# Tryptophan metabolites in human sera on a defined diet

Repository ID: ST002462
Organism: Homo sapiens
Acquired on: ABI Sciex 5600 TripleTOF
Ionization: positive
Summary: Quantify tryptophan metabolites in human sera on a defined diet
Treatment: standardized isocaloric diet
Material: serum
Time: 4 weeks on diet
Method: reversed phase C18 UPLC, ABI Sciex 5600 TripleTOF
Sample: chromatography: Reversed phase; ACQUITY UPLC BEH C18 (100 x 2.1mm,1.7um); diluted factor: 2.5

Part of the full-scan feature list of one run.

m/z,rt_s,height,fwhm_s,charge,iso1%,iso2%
161.028,37,3.6e2,9,-,-,-
67.026,37,3.3e2,14,-,-,-
61.011,37,2.1e2,14,-,-,-
62.028,37,1.3e2,11,-,-,-
125.997,37,1.3e2,28,-,-,-
83.021,37,1.3e2,14,-,-,-
72.085,37,5.5e1,18,-,-,-
111.019,39,5.2e2,7,-,-,-
112.016,39,4.0e2,11,-,-,-
182.981,39,2.0e2,7,-,-,-
158.170,39,7.2e1,16,-,-,-
183.985,39,6.8e1,9,-,-,-
84.087,42,6.3e2,9,-,-,-
116.080,42,6.3e2,9,-,-,-
309.200,42,5.8e2,16,-,-,-
275.921,42,3.6e2,9,-,-,-
133.109,42,2.3e2,16,-,-,-
140.083,42,1.6e2,30,-,-,-
115.096,42,1.4e2,12,-,-,-
239.113,42,1.2e2,16,-,-,-
221.140,42,3.7e1,18,-,-,-
177.079,44,6.0e2,16,-,-,-
476.964,44,5.2e2,11,-,-,-
449.065,44,4.7e2,16,-,-,-
421.324,44,4.2e2,7,-,-,-
216.039,44,3.5e2,7,-,-,-
205.980,44,2.5e2,11,-,-,-
410.967,44,2.2e2,7,-,-,-
381.069,44,2.2e2,14,-,-,-
189.155,44,2.0e2,9,-,-,-
245.076,44,1.7e2,18,-,-,-
201.064,44,1.0e2,14,-,-,-
413.316,46,3.8e2,16,-,-,-
328.092,46,3.0e2,14,-,-,-
336.168,46,9.0e1,23,-,-,-
351.142,46,8.1e1,14,-,-,-
301.174,46,5.2e1,11,-,-,-
472.049,48,3.1e2,16,-,-,-
486.067,48,1.2e2,7,-,-,-
297.200,48,1.0e2,9,-,-,-
